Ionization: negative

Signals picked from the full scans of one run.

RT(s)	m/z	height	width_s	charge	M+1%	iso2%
1480	870.581	2.2e5	129	-	-	-
1480	239.139	1.7e5	26	-	-	-
1480	293.053	1.6e5	26	-	-	-
1480	276.015	1.4e5	49	-	-	-
1480	249.999	1.3e5	22	-	-	-
1480	133.064	1.1e5	28	-	-	-
1480	237.004	9.8e4	29	-	-	-
1482	166.009	2.0e5	92	-	-	-
1482	181.512	1.9e5	39	-	-	-
1482	220.178	1.3e5	31	-	-	-
1482	255.123	1.2e5	20	-	-	-
1482	274.047	1.1e5	31	-	-	-
1482	337.021	1.0e5	24	-	-	-
1484	95.979	1.6e5	16	-	-	-
1484	174.016	1.5e5	57	-	-	-
1484	303.026	1.3e5	41	-	-	-
1484	260.042	1.3e5	20	-	-	-
1484	266.031	1.3e5	24	-	-	-
1484	116.024	1.3e5	16	-	-	-
1484	135.018	1.1e5	28	-	-	-
1484	125.018	1.1e5	18	-	-	-
1486	331.031	1.5e5	39	-	-	-
1486	235.009	1.4e5	14	-	-	-
1486	215.091	1.4e5	16	-	-	-
1486	112.002	1.2e5	20	-	-	-
1486	216.999	1.1e5	14	-	-	-
1488	150.000	8.9e5	82	-	-	-
1488	194.019	3.1e5	22	-	-	-
1488	131.033	1.8e5	12	-	-	-
1488	124.960	1.7e5	96	-	-	-
1488	291.026	1.6e5	43	-	-	-
1488	112.998	1.5e5	10	-	-	-
1488	96.976	1.4e5	45	-	-	-
1488	161.514	1.4e5	16	-	-	-
1488	183.101	1.2e5	41	-	-	-
1490	124.993	9.3e5	39	-	-	-
1490	256.036	1.4e5	20	-	-	-
1490	271.118	1.4e5	19	-	-	-
1492	116.933	2.0e5	22	-	-	-
1492	125.036	1.4e5	69	-	-	-
1492	269.247	1.3e5	19	-	-	-
1494	181.026	2.9e5	20	-	-	-
1494	324.027	1.5e5	30	-	-	-
1494	211.036	1.4e5	33	-	-	-
1494	125.013	1.3e5	23	-	-	-
1494	211.025	1.1e5	47	-	-	-
1496	106.040	6.9e5	28	-	-	-
1496	180.522	2.6e5	37	-	-	-
1496	92.033	1.5e5	43	-	-	-
1496	188.004	1.5e5	14	-	-	-
1496	290.042	1.4e5	12	-	-	-
1496	199.036	1.4e5	16	-	-	-
1496	172.141	1.3e5	19	-	-	-
1496	131.011	1.1e5	18	-	-	-
1496	406.042	1.1e5	14	-	-	-
1496	235.120	1.1e5	23	-	-	-
1496	169.998	1.0e5	14	-	-	-
1498	114.935	3.8e5	119	-	-	-
1498	155.070	1.9e5	25	-	-	-
1498	199.133	1.3e5	35	-	-	-
1498	212.074	1.2e5	39	-	-	-
1498	210.041	8.3e4	12	-	-	-
1500	127.004	1.5e5	31	-	-	-
1500	264.034	1.4e5	29	-	-	-
1500	311.042	1.4e5	12	-	-	-
1502	231.015	1.7e5	61	-	-	-
1502	181.512	1.4e5	14	-	-	-
1502	222.014	1.4e5	12	-	-	-
1502	124.982	1.4e5	45	-	-	-
1502	255.026	1.4e5	29	-	-	-
1502	274.020	1.3e5	10	-	-	-
1502	245.021	1.3e5	14	-	-	-
1502	357.047	1.2e5	14	-	-	-
1504	149.987	5.4e5	49	-	-	-
1504	174.980	2.0e5	57	-	-	-
1504	145.933	1.8e5	35	-	-	-
1504	325.183	1.8e5	86	-	-	-
1504	641.569	1.6e5	43	-	-	-
1504	157.964	1.4e5	21	-	-	-
1504	173.993	1.3e5	19	-	-	-
1504	238.046	1.2e5	17	-	-	-
1504	236.031	1.2e5	12	-	-	-
1506	143.934	2.5e5	102	-	-	-
1506	220.036	2.0e5	43	-	-	-
1506	310.011	1.5e5	23	-	-	-
1506	181.998	1.4e5	19	-	-	-
1506	232.046	1.4e5	17	-	-	-
1506	172.014	1.3e5	17	-	-	-
1506	125.096	9.1e4	19	-	-	-
1508	137.011	4.2e5	57	-	-	-
1508	194.019	2.9e5	20	-	-	-
1508	275.031	1.8e5	37	-	-	-
1508	195.509	1.5e5	14	-	-	-
1508	149.983	1.5e5	16	-	-	-
1508	149.059	1.4e5	14	-	-	-
1510	109.940	8.0e5	78	-	-	-
1510	280.235	1.7e5	16	-	-	-
1510	159.001	1.7e5	59	-	-	-
1510	149.009	1.3e5	35	-	-	-
1512	161.017	2.1e5	71	-	-	-
1512	821.569	1.6e5	27	-	-	-
1512	119.033	1.5e5	25	-	-	-
1512	255.123	1.3e5	14	-	-	-
1512	152.011	1.3e5	49	-	-	-
1512	99.044	9.6e4	12	-	-	-
1514	125.002	7.5e5	53	-	-	-
1514	138.939	3.0e5	43	-	-	-
1514	132.937	1.8e5	135	-	-	-
1514	237.024	1.7e5	45	-	-	-
1514	238.107	1.6e5	31	-	-	-
1514	316.021	1.5e5	57	-	-	-
1514	312.026	1.4e5	18	-	-	-
1514	193.512	1.4e5	10	-	-	-
1514	123.001	1.2e5	16	-	-	-
1514	170.022	1.2e5	12	-	-	-
1514	163.506	1.1e5	25	-	-	-
1516	222.041	6.5e5	18	-	-	-
1516	181.026	2.3e5	22	-	-	-
1516	164.003	2.3e5	23	-	-	-
1516	187.512	1.9e5	20	-	-	-
1516	173.080	1.6e5	49	-	-	-
1516	352.040	1.4e5	31	-	-	-
1518	149.999	8.2e5	65	-	-	-
1518	132.055	3.6e5	26	-	-	-
1518	204.018	2.3e5	59	-	-	-
1518	296.042	2.0e5	12	-	-	-
1518	293.053	1.9e5	53	-	-	-
1518	357.047	1.8e5	29	-	-	-
1518	297.027	1.5e5	37	-	-	-
1520	175.512	2.3e5	26	-	-	-
1520	237.015	2.0e5	39	-	-	-
1520	368.035	1.8e5	73	-	-	-
1520	218.023	1.3e5	16	-	-	-
1520	125.013	1.1e5	12	-	-	-
1522	124.993	8.1e5	84	-	-	-
1522	149.987	5.6e5	159	-	-	-
1522	125.034	2.5e5	63	-	-	-
1522	157.932	2.0e5	31	-	-	-
1522	228.999	1.4e5	33	-	-	-
1524	256.036	1.4e5	20	-	-	-
1524	177.988	1.3e5	10	-	-	-
1524	238.046	1.2e5	14	-	-	-
1526	141.937	2.9e5	80	-	-	-
1526	136.019	2.2e5	45	-	-	-
1526	140.070	1.4e5	51	-	-	-
1526	205.007	1.4e5	24	-	-	-
1526	135.018	1.3e5	26	-	-	-
1526	159.101	1.2e5	27	-	-	-
1526	204.515	1.2e5	20	-	-	-
1528	96.968	2.4e5	14	-	-	-
1528	72.008	1.9e5	57	-	-	-
1528	208.012	1.6e5	51	-	-	-
1528	142.014	1.4e5	29	-	-	-
1528	241.107	1.3e5	37	-	-	-
1528	220.178	1.2e5	8	-	-	-
1529	125.003	7.2e5	6	-	-	-
1529	213.148	2.3e5	96	-	-	-
1529	251.050	2.0e5	121	-	-	-
1529	280.997	1.7e5	122	-	-	-
1529	102.063	1.5e5	27	-	-	-
1529	172.014	1.3e5	18	-	-	-
1529	327.037	1.2e5	37	-	-	-
1529	213.076	1.0e5	18	-	-	-
1531	162.006	2.1e5	43	-	-	-
1531	113.034	1.6e5	94	-	-	-
1533	106.040	1.4e6	8	-	-	-
1533	107.035	2.7e5	31	-	-	-
1533	92.024	2.1e5	57	-	-	-
1533	338.053	1.9e5	75	-	-	-
1533	130.057	1.7e5	39	-	-	-
1533	303.026	1.4e5	23	-	-	-
1533	166.009	1.4e5	39	-	-	-
1533	260.042	1.4e5	29	-	-	-
1533	112.022	1.3e5	31	-	-	-
1533	160.507	1.3e5	14	-	-	-
1533	192.030	1.2e5	18	-	-	-
1535	153.019	2.3e5	165	-	-	-
1535	174.016	2.2e5	16	-	-	-
1535	173.993	1.6e5	23	-	-	-
1535	274.021	1.5e5	27	-	-	-
1535	393.058	1.2e5	27	-	-	-
1537	181.026	2.5e5	35	-	-	-
1537	265.147	2.4e5	80	-	-	-
1537	278.042	1.7e5	33	-	-	-
1537	255.123	1.6e5	27	-	-	-
1537	847.584	1.6e5	30	-	-	-
1539	83.024	9.4e5	16	-	-	-
1539	201.075	1.9e5	137	-	-	-
1539	297.242	1.6e5	57	-	-	-
1539	174.980	1.5e5	37	-	-	-
1539	182.010	1.1e5	16	-	-	-
1541	82.028	2.4e5	31	-	-	-
1541	125.007	2.3e5	37	-	-	-
1541	150.029	1.9e5	62	-	-	-
1541	289.010	1.6e5	148	-	-	-
1541	151.050	1.4e5	21	-	-	-
1541	239.139	1.3e5	39	-	-	-
1541	92.033	1.2e5	21	-	-	-
1541	173.080	1.1e5	23	-	-	-
1541	281.267	9.9e4	16	-	-	-
1543	198.012	2.5e5	21	-	-	-
1543	201.112	2.4e5	167	-	-	-
1543	148.009	2.1e5	53	-	-	-
1543	290.042	1.3e5	15	-	-	-
1545	194.019	2.6e5	20	-	-	-
1545	137.509	1.6e5	27	-	-	-
1545	237.004	1.4e5	18	-	-	-
1545	821.569	1.4e5	39	-	-	-
1545	295.021	1.0e5	23	-	-	-
1545	282.016	9.2e4	14	-	-	-
1547	112.998	1.6e5	31	-	-	-
1547	237.015	1.3e5	14	-	-	-
1547	131.034	1.2e5	43	-	-	-
1549	208.015	4.2e5	133	-	-	-
1549	123.055	2.8e5	31	-	-	-
1549	90.008	1.8e5	35	-	-	-
1549	152.070	1.3e5	75	-	-	-
1549	193.025	9.9e4	14	-	-	-
1551	123.001	1.7e5	80	-	-	-
1551	116.985	1.6e5	33	-	-	-
1553	136.008	2.0e5	23	-	-	-
1553	167.008	1.5e5	53	-	-	-
1553	142.022	1.3e5	19	-	-	-
1555	213.148	2.0e5	14	-	-	-
1555	352.041	1.8e5	106	-	-	-
1555	124.983	1.1e5	20	-	-	-
1555	236.031	1.1e5	29	-	-	-
1557	161.508	1.6e5	27	-	-	-
1557	157.964	1.5e5	92	-	-	-
1557	170.995	1.2e5	20	-	-	-
1557	116.042	8.9e4	20	-	-	-
1559	187.512	2.4e5	88	-	-	-
1559	130.049	2.0e5	49	-	-	-
1559	260.042	1.2e5	55	-	-	-
1561	124.961	1.6e5	32	-	-	-
1561	99.044	1.2e5	37	-	-	-
1561	149.976	1.2e5	24	-	-	-
1561	276.015	1.1e5	16	-	-	-
1563	125.003	6.2e5	32	-	-	-
1563	151.039	2.1e5	43	-	-	-
1563	225.043	1.7e5	18	-	-	-
1563	119.033	1.7e5	14	-	-	-
1563	226.992	1.3e5	18	-	-	-
1563	181.998	1.1e5	22	-	-	-
1563	233.040	9.2e4	10	-	-	-
1563	237.004	8.5e4	10	-	-	-
1565	208.017	3.4e5	14	-	-	-
1565	137.011	3.2e5	41	-	-	-
1565	194.019	2.6e5	20	-	-	-
1565	164.003	2.2e5	29	-	-	-
1565	220.036	1.6e5	24	-	-	-
1565	174.016	1.5e5	49	-	-	-
1565	174.980	1.4e5	63	-	-	-
1565	257.102	1.3e5	34	-	-	-
1565	217.107	1.2e5	55	-	-	-
1565	88.005	9.8e4	38	-	-	-
1567	106.040	1.7e6	6	-	-	-
1567	83.024	1.2e6	10	-	-	-
1567	136.019	2.3e5	37	-	-	-
1567	82.028	2.3e5	27	-	-	-
1567	208.011	1.7e5	39	-	-	-
1567	95.024	1.6e5	16	-	-	-
1567	281.267	1.4e5	30	-	-	-
1567	79.955	1.2e5	16	-	-	-
1567	311.042	1.1e5	20	-	-	-
1569	255.521	1.5e5	20	-	-	-
1569	238.107	1.4e5	33	-	-	-
1569	248.032	1.3e5	47	-	-	-
1569	153.029	1.3e5	16	-	-	-
1569	102.063	1.1e5	27	-	-	-
1571	216.015	1.6e5	12	-	-	-
1571	101.006	1.5e5	69	-	-	-
1571	243.122	1.3e5	12	-	-	-
1573	327.037	1.5e5	69	-	-	-
1573	112.002	1.4e5	45	-	-	-
1573	142.022	1.4e5	28	-	-	-
1573	162.029	1.2e5	12	-	-	-
1573	345.047	8.7e4	14	-	-	-
1574	232.046	1.6e5	29	-	-	-
1574	95.979	1.5e5	76	-	-	-
1574	303.026	1.5e5	37	-	-	-
1574	303.037	1.3e5	18	-	-	-
1574	296.042	1.2e5	16	-	-	-
1576	132.055	4.5e5	20	-	-	-
1576	285.270	1.1e5	14	-	-	-
1576	235.009	1.1e5	33	-	-	-
1576	216.004	1.1e5	24	-	-	-
1576	295.021	1.1e5	14	-	-	-
1578	178.024	1.8e5	75	-	-	-
1578	151.050	1.5e5	87	-	-	-
1578	239.139	1.2e5	26	-	-	-
1578	186.996	1.2e5	86	-	-	-
1578	275.032	1.0e5	10	-	-	-
1578	124.003	9.4e4	14	-	-	-
1580	139.005	3.1e5	14	-	-	-
1580	228.999	1.8e5	92	-	-	-
1580	130.057	1.7e5	41	-	-	-
1580	172.956	1.7e5	104	-	-	-
1580	159.101	1.6e5	59	-	-	-
1580	92.033	1.2e5	12	-	-	-
1580	282.016	1.0e5	10	-	-	-
1580	149.009	1.0e5	14	-	-	-
1582	390.048	2.3e5	63	-	-	-
1582	213.148	1.6e5	75	-	-	-
1582	185.028	1.5e5	49	-	-	-
1582	149.059	1.5e5	49	-	-	-
1582	237.015	1.3e5	28	-	-	-
1582	221.020	1.3e5	26	-	-	-
1584	164.016	2.2e5	10	-	-	-
1584	243.024	1.7e5	98	-	-	-
1584	118.040	1.1e5	16	-	-	-
1586	136.008	2.2e5	67	-	-	-
1586	325.183	1.5e5	47	-	-	-
1586	205.007	1.2e5	20	-	-	-
1586	215.020	1.2e5	51	-	-	-
1586	80.010	1.1e5	19	-	-	-
1588	118.007	9.5e4	12	-	-	-
1590	194.019	2.9e5	24	-	-	-
1590	208.038	1.8e5	14	-	-	-
1590	324.984	1.5e5	41	-	-	-
1590	155.045	1.2e5	18	-	-	-
1590	228.204	1.2e5	24	-	-	-
1590	162.996	1.1e5	16	-	-	-
1592	364.032	1.9e5	12	-	-	-
1592	274.021	1.6e5	83	-	-	-
1592	368.035	1.4e5	31	-	-	-
1592	258.005	1.4e5	35	-	-	-
1592	251.024	1.2e5	30	-	-	-
1592	111.044	1.2e5	22	-	-	-
1592	127.004	9.8e4	8	-	-	-
1596	124.994	9.1e5	39	-	-	-
1596	149.988	5.1e5	45	-	-	-
1596	144.109	1.8e5	49	-	-	-
1596	227.091	1.5e5	32	-	-	-
1596	406.042	1.5e5	18	-	-	-
1596	217.107	1.4e5	18	-	-	-
1596	641.570	1.3e5	39	-	-	-
1598	83.024	1.2e6	10	-	-	-
1598	136.019	2.3e5	20	-	-	-
1598	180.522	1.8e5	65	-	-	-
1598	236.031	1.3e5	24	-	-	-
1598	395.045	1.1e5	24	-	-	-
1600	150.003	2.6e5	22	-	-	-
1600	213.076	1.5e5	20	-	-	-
1600	186.996	1.1e5	18	-	-	-
1602	248.025	2.2e5	28	-	-	-
1602	199.133	1.7e5	75	-	-	-
1602	296.042	1.3e5	18	-	-	-
1602	331.031	1.2e5	47	-	-	-
1604	255.123	1.8e5	47	-	-	-
1604	210.041	1.3e5	26	-	-	-
1604	226.992	1.1e5	18	-	-	-
1606	125.003	6.5e5	41	-	-	-
1606	242.531	4.2e5	33	-	-	-
1606	220.177	1.8e5	43	-	-	-
1606	257.102	1.4e5	22	-	-	-
1608	137.011	3.4e5	16	-	-	-
1608	164.016	2.3e5	18	-	-	-
1608	150.042	1.2e5	122	-	-	-
1608	149.059	1.0e5	16	-	-	-
1610	183.513	2.1e5	45	-	-	-
1610	163.060	1.5e5	14	-	-	-
1610	173.993	1.4e5	28	-	-	-
1610	178.015	1.2e5	24	-	-	-
1610	177.988	1.1e5	10	-	-	-
1610	165.054	9.2e4	22	-	-	-
1612	181.512	1.6e5	39	-	-	-
1612	217.107	1.5e5	41	-	-	-
1612	102.018	1.3e5	29	-	-	-
1612	249.999	1.2e5	12	-	-	-
1614	368.054	2.4e5	31	-	-	-
1614	239.128	1.7e5	28	-	-	-
1614	296.031	1.6e5	57	-	-	-
1614	233.040	1.4e5	22	-	-	-
1614	125.013	1.2e5	83	-	-	-
1614	161.016	9.4e4	20	-	-	-
1614	192.004	9.4e4	33	-	-	-
1616	95.024	1.4e5	22	-	-	-
1616	138.066	1.3e5	10	-	-	-
1616	245.021	1.1e5	10	-	-	-
1616	162.006	1.1e5	10	-	-	-
1616	162.996	9.6e4	39	-	-	-
1618	271.118	1.7e5	98	-	-	-
1618	82.028	1.7e5	57	-	-	-
1618	220.036	1.6e5	75	-	-	-
1618	393.059	1.2e5	10	-	-	-
1618	210.025	1.2e5	22	-	-	-
1618	197.081	1.1e5	24	-	-	-
1620	216.015	1.3e5	18	-	-	-
1622	125.036	1.2e5	31	-	-	-
1622	166.009	1.0e5	14	-	-	-
1622	124.983	9.9e4	43	-	-	-
1624	111.018	1.4e6	267	-	-	-
1624	208.015	3.7e5	49	-	-	-
1624	221.020	1.7e5	65	-	-	-
1624	311.042	1.4e5	55	-	-	-
1624	99.044	1.3e5	26	-	-	-
1624	237.015	1.2e5	34	-	-	-
1624	248.031	1.2e5	22	-	-	-
1624	232.025	1.1e5	22	-	-	-
